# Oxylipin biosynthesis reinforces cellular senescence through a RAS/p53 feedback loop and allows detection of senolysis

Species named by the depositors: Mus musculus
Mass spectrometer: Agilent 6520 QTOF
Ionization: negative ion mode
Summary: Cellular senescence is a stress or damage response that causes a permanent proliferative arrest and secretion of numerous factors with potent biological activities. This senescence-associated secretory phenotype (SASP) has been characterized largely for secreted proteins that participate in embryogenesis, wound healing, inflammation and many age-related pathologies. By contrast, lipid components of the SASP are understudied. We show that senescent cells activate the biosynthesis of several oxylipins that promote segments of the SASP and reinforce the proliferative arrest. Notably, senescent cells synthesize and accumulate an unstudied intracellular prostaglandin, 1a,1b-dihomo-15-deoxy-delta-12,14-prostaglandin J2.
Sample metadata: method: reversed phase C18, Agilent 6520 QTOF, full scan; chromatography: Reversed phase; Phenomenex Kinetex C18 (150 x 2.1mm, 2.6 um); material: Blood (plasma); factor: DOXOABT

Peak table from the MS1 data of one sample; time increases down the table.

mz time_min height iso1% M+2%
817.687 32.08 2.1e3 - -
734.648 32.08 1.9e3 - -
1001.785 32.08 1.9e3 - -
992.788 32.08 1.8e3 - -
987.780 32.08 1.8e3 - -
752.343 32.08 1.8e3 - -
1089.865 32.08 1.7e3 - -
1073.848 32.08 1.7e3 - -
650.589 32.08 1.7e3 - -
257.937 32.08 1.6e3 - -
1022.800 32.08 1.6e3 - -
1008.785 32.08 1.5e3 - -
962.778 32.08 1.5e3 - -
1093.850 32.08 1.5e3 - -
1145.895 32.08 1.4e3 - -
918.752 32.08 1.3e3 - -
777.678 32.10 3.2e3 - -
139.107 32.10 3.1e3 - -
903.750 32.10 2.6e3 62 -
859.730 32.10 1.9e3 - -
295.224 32.10 1.8e3 - -
477.447 32.10 1.8e3 - -
890.753 32.10 1.8e3 - -
792.684 32.10 1.8e3 - -
439.344 32.10 1.6e3 - -
876.747 32.10 1.5e3 - -
790.674 32.10 1.5e3 - -
832.711 32.10 1.4e3 - -
523.422 32.10 1.4e3 - -
957.785 32.10 1.2e3 - -
1112.951 32.10 1.2e3 - -
221.153 32.11 3.2e3 - -
789.682 32.11 2.5e3 - -
179.098 32.11 2.4e3 - -
165.091 32.11 2.3e3 - -
493.281 32.11 2.2e3 - -
241.148 32.11 2.1e3 - -
718.641 32.11 1.2e3 - -
931.601 32.13 2.9e3 - -
378.919 32.13 2.7e3 - -
692.615 32.13 2.6e3 - -
755.548 32.13 2.5e3 - -
975.798 32.13 2.3e3 - -
1105.869 32.13 2.2e3 - -
1107.843 32.13 1.8e3 - -
1147.891 32.13 1.8e3 - -
979.783 32.13 1.7e3 - -
1059.851 32.13 1.6e3 - -
894.746 32.13 1.5e3 - -
783.541 32.13 1.5e3 - -
1057.856 32.13 1.5e3 - -
1117.857 32.13 1.4e3 - -
1087.868 32.13 1.4e3 - -
1095.849 32.13 1.3e3 - -
1020.816 32.13 1.2e3 - -
579.523 32.15 3.0e3 - -
891.752 32.15 2.5e3 - -
945.789 32.15 1.7e3 - -
181.154 32.15 1.7e3 - -
776.671 32.15 1.6e3 - -
89.029 32.15 1.6e3 - -
1101.856 32.15 1.4e3 - -
848.732 32.15 1.3e3 - -
860.735 32.15 1.3e3 - -
827.653 32.15 1.2e3 - -
717.626 32.16 2.1e3 - -
719.631 32.16 2.0e3 - -
799.665 32.16 1.8e3 - -
243.147 32.16 1.5e3 - -
690.619 32.16 1.4e3 - -
919.737 32.18 2.9e3 70 98
907.737 32.18 2.8e3 - -
879.720 32.18 2.8e3 - -
762.688 32.18 2.7e3 - -
1021.795 32.18 2.5e3 - -
848.693 32.18 2.3e3 - -
765.626 32.18 2.1e3 - -
1049.816 32.18 2.1e3 - -
767.575 32.18 2.0e3 - -
1009.784 32.18 1.9e3 - -
1119.874 32.18 1.9e3 - -
750.394 32.18 1.8e3 - -
1105.851 32.18 1.7e3 - -
950.759 32.18 1.7e3 - -
990.808 32.18 1.7e3 - -
1075.871 32.18 1.6e3 - -
932.761 32.18 1.6e3 - -
1133.877 32.18 1.6e3 - -
535.501 32.20 3.3e3 - -
171.099 32.20 2.6e3 - -
862.742 32.20 1.8e3 - -
1077.862 32.20 1.3e3 - -
465.452 32.21 3.3e3 - -
311.974 32.21 2.9e3 - -
493.454 32.21 2.4e3 - -
621.564 32.21 2.3e3 - -
81.036 32.21 1.8e3 - -
619.549 32.21 1.7e3 - -
650.595 32.21 1.7e3 - -
279.094 32.21 1.6e3 - -
